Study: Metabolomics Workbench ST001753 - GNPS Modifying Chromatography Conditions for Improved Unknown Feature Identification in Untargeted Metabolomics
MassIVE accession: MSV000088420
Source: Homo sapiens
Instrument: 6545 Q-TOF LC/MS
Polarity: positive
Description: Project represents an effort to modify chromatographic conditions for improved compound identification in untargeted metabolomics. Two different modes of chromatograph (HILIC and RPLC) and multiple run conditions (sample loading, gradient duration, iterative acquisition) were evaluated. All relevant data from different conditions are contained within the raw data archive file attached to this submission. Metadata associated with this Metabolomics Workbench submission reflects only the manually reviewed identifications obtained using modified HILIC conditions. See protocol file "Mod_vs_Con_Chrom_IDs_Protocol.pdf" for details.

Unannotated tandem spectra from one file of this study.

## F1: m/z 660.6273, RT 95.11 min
strong (>30%): 660.6275
medium (5-30%): 85.0639 184.0659 239.1810 276.2610 303.2168 322.0042 525.4086 602.3018
weak (<5%): 67.0533 144.0883 194.1103 199.1465 229.1585 264.2578 425.8081 456.7927 656.2431

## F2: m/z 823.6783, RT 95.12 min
strong (>30%): 823.6782
medium (5-30%): 184.0730 221.1526 229.1903 233.1836 339.2812 483.8640 493.4286 507.4023 569.4502 587.7917 595.4680 683.5792 741.5852
weak (<5%): 149.1259 406.2677 569.3083 615.5003

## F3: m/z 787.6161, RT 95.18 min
strong (>30%): 184.0729 787.6058
medium (5-30%): 185.0749
weak (<5%): 81.0700 87.1014 127.0055 175.1297 184.8986 226.9503 261.2092 314.0814 368.3241 395.3517 420.3092 447.3427 529.4214 531.3803 603.5375

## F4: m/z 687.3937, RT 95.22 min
strong (>30%): 687.3909
medium (5-30%): 260.0189 307.0231 321.9749 322.0103 369.3502 524.2667 629.3217
weak (<5%): 86.0963 247.9528 278.8826 278.9996 290.0012 377.1072 402.2816 529.2513 538.2752 599.3289

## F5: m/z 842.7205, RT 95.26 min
strong (>30%): 184.0724 842.7177
medium (5-30%): 185.0748
weak (<5%): 86.0973 104.1057 124.9985 186.0764

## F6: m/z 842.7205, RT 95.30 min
strong (>30%): 184.0722 842.7145
medium (5-30%): 185.0745
weak (<5%): 98.9836 125.0001

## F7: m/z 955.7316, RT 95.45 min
strong (>30%): 75.1003 119.0830 211.1451 283.2006 327.2278 339.2808 489.3569 525.3940 577.5134 578.5153 602.5164 638.4772 639.4916 664.4949 902.7374 903.7380 920.7444 921.7249

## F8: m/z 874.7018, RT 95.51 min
strong (>30%): 293.2077 441.2824 547.4688 577.4418 629.4716
medium (5-30%): 128.1061 165.0903 259.2031 281.2462 417.3760 548.4766 557.3839 578.4470 594.4510 603.4571 630.4713 815.5922 839.6747

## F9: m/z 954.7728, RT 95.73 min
strong (>30%): 46.0651 577.5159 601.5151 637.4772 639.4938 663.5009 901.7180 919.7292
medium (5-30%): 177.1304 211.1430 283.2063 285.2175 307.2046 314.0763 339.2886 575.5015 578.5114 920.7297

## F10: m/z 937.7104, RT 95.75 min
strong (>30%): 937.7069
medium (5-30%): 184.0741
weak (<5%): 43.0556 46.0669 70.0631 96.0856 100.1138 119.0845 139.1086 191.1033 324.9988 337.2656 338.2721 340.2779 620.4805 643.4558 771.6303 927.6798

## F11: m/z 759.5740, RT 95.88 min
strong (>30%): 184.0722 759.5730
medium (5-30%): 185.0762
weak (<5%): 69.0339 71.0484 86.0950 360.2949 391.2378 405.3686 577.5188 591.5383

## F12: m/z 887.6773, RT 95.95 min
strong (>30%): 627.5324 887.6719
medium (5-30%): 269.2236 341.3023 628.5366
weak (<5%): 46.0648 57.0709 74.0957 203.1775 245.2241 283.0128 284.0171 287.2356 342.3102 361.2696 583.3245 607.4261 852.7014

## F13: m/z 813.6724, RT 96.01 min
strong (>30%): 184.0724
medium (5-30%): 185.0749 277.2133 519.4420 533.4163 613.4783 729.4789 813.6713
weak (<5%): 46.0650 179.1439 187.1086 206.0183 475.3644 520.4376 559.4307 631.4970 673.6480 691.9607

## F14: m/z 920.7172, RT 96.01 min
strong (>30%): 184.0728 920.7109
weak (<5%): 117.0653 177.1638 237.1455 322.9003 475.3377 561.4910 585.4698 604.4564 608.4925 615.4727 628.5389 852.7086 877.6915 885.7126 886.6948 890.3944

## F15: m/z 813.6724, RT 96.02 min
strong (>30%): 184.0722
medium (5-30%): 206.0155 277.2151 519.4396 613.4786 729.4768 813.6661
weak (<5%): 60.0800 86.0592 124.9979 135.0810 173.1299 179.1380 185.0748 416.8650 524.2657 533.4177 557.4225

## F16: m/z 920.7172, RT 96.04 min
strong (>30%): 184.0721 920.7067
medium (5-30%): 60.0815
weak (<5%): 81.0691 83.0854 93.0700 185.0439 255.1686 314.0748 339.2898 341.3026 389.1746 647.4797 663.4734 736.7989 853.6357 853.6689 885.6906

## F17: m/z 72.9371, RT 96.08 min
strong (>30%): 44.0506 55.9353 72.9369
medium (5-30%): 42.0333 55.0542
weak (<5%): 55.9701 56.0482

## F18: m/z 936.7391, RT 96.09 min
strong (>30%): 936.7309
weak (<5%): 55.0177 67.0519 69.0688 88.1117 104.1065 187.1456 283.0132 339.2847 467.3482 493.3521 533.4136 605.4781 623.4894 633.4457 687.8057 887.6925 901.7042

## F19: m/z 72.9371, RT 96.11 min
strong (>30%): 55.9348 72.9368
medium (5-30%): 44.0499 45.0536 56.0490 57.0525 70.0639
weak (<5%): 41.0398 55.9641 56.0946

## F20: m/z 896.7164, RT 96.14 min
strong (>30%): 184.0715 896.7073
medium (5-30%): 213.1643 878.7269
weak (<5%): 109.0994 141.0877 173.1285 185.0742 201.1538 265.1497 323.0052 442.2585 458.3513 513.2440 613.4755 755.4890 828.5824 861.6898

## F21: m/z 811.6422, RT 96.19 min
strong (>30%): 184.0727 811.6371
medium (5-30%): 185.0758 459.2451 476.3830 628.5415
weak (<5%): 86.0597 91.0561 124.9877 129.0696 161.1326 337.2753 495.4284 555.3983 575.4828 603.5247 627.5359 752.5273

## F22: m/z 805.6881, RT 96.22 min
strong (>30%): 184.0723 805.6841
medium (5-30%): 185.0766
weak (<5%): 60.0818 86.0935 105.1095 125.0001 148.0942 165.1281 172.1201 493.4152 506.3880 561.4460 617.5038 623.5013 713.5786 746.4796 747.4819

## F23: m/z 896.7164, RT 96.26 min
strong (>30%): 184.0729 896.7077
medium (5-30%): 86.0970 861.6911
weak (<5%): 71.0480 197.0800 216.1401 253.2126 269.1872 276.2032 283.0175 301.2150 445.3322 460.3763 577.4925 581.4589 645.4888 837.5970

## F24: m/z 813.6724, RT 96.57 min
strong (>30%): 184.0727 813.6658
medium (5-30%): 185.0740 206.0170 531.4061 728.4672 729.4790
weak (<5%): 60.0803 74.0965 87.0566 135.1121 161.1254 165.1241 166.0620 217.1204 543.4070 559.4718 585.4831

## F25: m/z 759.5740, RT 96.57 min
strong (>30%): 184.0722 759.5736
medium (5-30%): 185.0756
weak (<5%): 46.0652 86.0965 104.1054 500.7728 507.2156 661.5890 699.5372 741.6133 752.2219

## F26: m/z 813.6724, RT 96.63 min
strong (>30%): 184.0723
medium (5-30%): 86.0968 185.0759 206.0193 813.6712
weak (<5%): 87.0977 104.1061 317.2331 502.4936 521.4556 535.4631 557.4456 559.4257 585.4825 603.5203 673.6333 729.4836 795.6544

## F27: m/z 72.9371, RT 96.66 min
strong (>30%): 44.0498 55.9350 72.9370
medium (5-30%): 42.0340
weak (<5%): 45.0318 56.3925

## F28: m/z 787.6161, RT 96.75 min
strong (>30%): 184.0719 787.6133
medium (5-30%): 86.0595 185.0758 604.5357
weak (<5%): 71.0747 81.0693 87.0630 167.0984 201.1670 293.2054 319.2188 340.9517 479.3959 521.3928 531.4049 610.5869 703.4590

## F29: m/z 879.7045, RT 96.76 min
strong (>30%): 184.0725 879.6966
medium (5-30%): 603.5370
weak (<5%): 46.0660 58.0735 86.0969 90.9773 98.9826 121.1018 124.9974 185.0755 265.2489 550.4760 552.5071 589.4739 590.4821 607.4847 844.6882

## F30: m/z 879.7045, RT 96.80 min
strong (>30%): 184.0734 879.6973
medium (5-30%): 603.5338
weak (<5%): 46.0647 74.0965 87.0987 93.0693 109.1010 146.9812 185.0730 381.0418 562.3065 577.5178 599.4980 674.6379 820.6253 826.6979 844.7086

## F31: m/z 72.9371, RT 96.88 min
strong (>30%): 42.0340 44.0495 55.9352 72.9370
weak (<5%): 57.0576

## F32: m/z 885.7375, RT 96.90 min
strong (>30%): 283.0167 851.7100
medium (5-30%): 243.2090 261.2198 547.4725 548.4726 571.4694 573.4846 575.5013 576.5035 597.4849 625.5200 850.6959
weak (<5%): 257.1858 569.4524 594.4571 603.5178 833.6985

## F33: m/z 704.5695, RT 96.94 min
strong (>30%): 704.5670
medium (5-30%): 184.0720
weak (<5%): 43.0180 124.9968 175.1394 185.0756 201.1586 236.2398 309.1754 325.7421 335.2169 336.2249 337.2383 362.0927 369.3518 522.8838 609.2015 686.6659

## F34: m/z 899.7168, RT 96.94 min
strong (>30%): 899.7104
medium (5-30%): 125.0946 245.2219 281.0087 315.2198 545.4401 573.4841 585.4495 595.4653 603.4612 619.4725 629.4763 769.5959 864.7076 865.6886 866.7156 881.6953 883.7090

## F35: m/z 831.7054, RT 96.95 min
strong (>30%): 184.0721 831.7043
medium (5-30%): 185.0761 206.0169 535.4266
weak (<5%): 86.0586 113.0920 219.1749 334.2411 519.4413 559.4379 603.5386 615.4959 649.5169 707.5714 747.4905 773.5126 796.6391

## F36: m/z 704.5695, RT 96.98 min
strong (>30%): 184.0723 704.5659
medium (5-30%): 185.0733 335.2155
weak (<5%): 123.1152 287.9386 336.2240 337.2350 365.2960 369.3466 383.2486 563.3682 577.5072 612.5784 629.4722 659.5457 686.5620 686.6724

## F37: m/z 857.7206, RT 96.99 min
strong (>30%): 184.0723 857.7164
medium (5-30%): 185.0753
weak (<5%): 45.0334 75.0436 83.0862 104.1063 124.9995 206.0173 546.4631 575.4972 612.4699

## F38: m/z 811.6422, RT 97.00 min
strong (>30%): 184.0723 811.6373
medium (5-30%): 86.0597 121.0495 628.5388
weak (<5%): 46.0643 87.0627 123.1151 185.0766 204.1673 270.2267 291.1884 317.2035 341.3032 361.2769 478.1840 555.3924 583.4349

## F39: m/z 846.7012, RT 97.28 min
strong (>30%): 184.0720 846.6923
weak (<5%): 46.0663 87.1006 95.0821 124.9959 140.0695 185.0747 206.0132 207.1775 314.2802 369.3488 433.1620 468.9784 544.2516 621.4827 758.1846 778.5323

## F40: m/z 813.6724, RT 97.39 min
strong (>30%): 184.0721 813.6605
medium (5-30%): 95.0832 185.0700 206.0207 398.1797 531.3996 729.4808
weak (<5%): 318.2133 495.4444 496.4474 521.4584 529.3834 529.4187 563.4651 728.4714 795.6451 798.5521

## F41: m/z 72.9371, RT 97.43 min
strong (>30%): 44.0495 55.9350 72.9367
medium (5-30%): 42.0343 57.0581
weak (<5%): 44.0126 44.2222

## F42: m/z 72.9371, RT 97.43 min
strong (>30%): 42.0340 44.0510 55.9345 72.9369
medium (5-30%): 41.0384 45.0462 57.0567

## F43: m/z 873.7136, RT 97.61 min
strong (>30%): 184.0724 873.7120
medium (5-30%): 185.0758 839.7116
weak (<5%): 59.0612 98.9854 121.0980 157.0977 227.1745 243.2038 547.4723 559.4769 561.4818 577.4419 582.4600 597.4857 599.5005 766.6337

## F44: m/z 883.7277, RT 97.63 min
strong (>30%): 184.0716 883.7274
medium (5-30%): 185.0763 186.0755 277.2147 278.2167 283.2015 523.4725 549.4885 588.4736 612.4578 614.4822 849.6953
weak (<5%): 173.1285 285.2234 511.4147 521.4518 627.4590

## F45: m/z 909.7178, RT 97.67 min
strong (>30%): 283.0180 909.7112
medium (5-30%): 573.4836 627.5331 649.5142 875.7094
weak (<5%): 46.0645 184.0712 285.2185 333.2001 341.3047 575.5037 593.4509 595.4680 597.4874 601.5176 650.5167 667.5244

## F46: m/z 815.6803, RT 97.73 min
strong (>30%): 184.0726 277.2140 521.4547 615.4980 815.6906
medium (5-30%): 145.0996 179.1431 206.0198 339.2878 522.4519 533.4188 559.4349 561.4500 587.4679 589.4792 616.4985 731.4965 797.7000

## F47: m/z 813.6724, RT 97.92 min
strong (>30%): 184.0727
medium (5-30%): 86.0599 185.0742 522.4591 631.4998 729.4847
weak (<5%): 43.0545 60.0825 95.0852 100.1113 109.1009 124.9983 125.1338 155.0103 206.0169 521.4507 575.4980 608.5068

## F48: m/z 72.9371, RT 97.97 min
strong (>30%): 44.0503 55.9352 72.9378
medium (5-30%): 42.0342 57.0578
weak (<5%): 43.0171 44.0811 56.9422 57.1340

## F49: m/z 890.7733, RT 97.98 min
strong (>30%): 46.0657
medium (5-30%): 261.2174 630.5480 855.7259
weak (<5%): 100.1097 148.1178 184.0716 293.2074 545.4494 549.4883 591.4569 601.5085 611.4659 613.4894 628.5330 631.5568 765.5877 827.7214

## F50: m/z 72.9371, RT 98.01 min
strong (>30%): 55.9347 72.9376
medium (5-30%): 42.0330 56.0504 56.4688 56.5438 57.0576
weak (<5%): 45.0335 57.0785

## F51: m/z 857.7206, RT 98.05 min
strong (>30%): 184.0721 857.7164
medium (5-30%): 185.0742 561.4473
weak (<5%): 86.0977 203.1765 273.1749 283.0141 455.0041 502.4922 522.4518 547.4684 563.4623 573.4909 584.4358 613.4781 665.8908 801.4357

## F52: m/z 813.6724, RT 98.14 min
strong (>30%): 184.0722
medium (5-30%): 135.1145 221.1443 729.4801
weak (<5%): 67.0532 98.9832 146.1207 185.0704 187.1116 217.1904 319.2149 522.4675 531.4075 540.4690 550.4932 585.5133 591.5371 609.8867

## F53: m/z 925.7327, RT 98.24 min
strong (>30%): 925.7292
medium (5-30%): 125.0950 185.0737 215.1792 283.2040 287.2328 309.2242 337.2709 599.5103 601.5031 613.4799 621.4890 627.4645 629.4752 631.4901 795.6115 877.7184 891.6996

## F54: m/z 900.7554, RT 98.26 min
strong (>30%): 575.5010 597.4840 865.7245
medium (5-30%): 184.0693 261.2167 275.2010 311.2574 337.2697 573.4858 585.4832 587.4992 599.4988 603.4639 629.4746 645.4826 847.7136 851.7075 866.7150

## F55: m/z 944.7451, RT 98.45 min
strong (>30%): 74.0966 944.7341
weak (<5%): 147.1149 169.1012 201.1261 320.2512 337.2668 339.2800 341.2994 347.1985 369.3487 575.5015 577.5211 627.5353 661.2291 759.5960 769.6295 909.7530

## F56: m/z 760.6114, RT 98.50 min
strong (>30%): 74.0967 184.0725 463.3757
medium (5-30%): 489.3862 573.4854 599.5066
weak (<5%): 107.0846 109.1016 121.0991 123.1165 127.1105 185.0758 245.2198 461.3557 464.3790 574.4836 576.5049 743.6108

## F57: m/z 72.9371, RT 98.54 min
strong (>30%): 42.0340 44.0502 55.9345 57.0581 72.9376
medium (5-30%): 44.7956 45.0529 70.0663
weak (<5%): 44.9971

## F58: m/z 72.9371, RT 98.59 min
strong (>30%): 42.0343 55.9346 72.9365
medium (5-30%): 44.0503 57.0583 70.0660
weak (<5%): 42.2270 55.9629 56.0491 57.4049

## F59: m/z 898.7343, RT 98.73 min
strong (>30%): 184.0730 898.7266
medium (5-30%): 57.0713 263.1581 285.2214 537.4762 561.4919 563.4980 810.6656 830.5417 863.7110
weak (<5%): 86.0979 161.0948 201.1639 283.2034 303.1911 562.4855 621.4805

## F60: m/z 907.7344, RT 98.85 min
strong (>30%): 184.0716 508.4082 533.4196 534.4234 577.5141 578.5204 590.4827 611.4681 616.5004 630.5497
medium (5-30%): 219.1709 286.9898 333.1991 507.3984 589.4755 599.5040 615.4976 872.7386
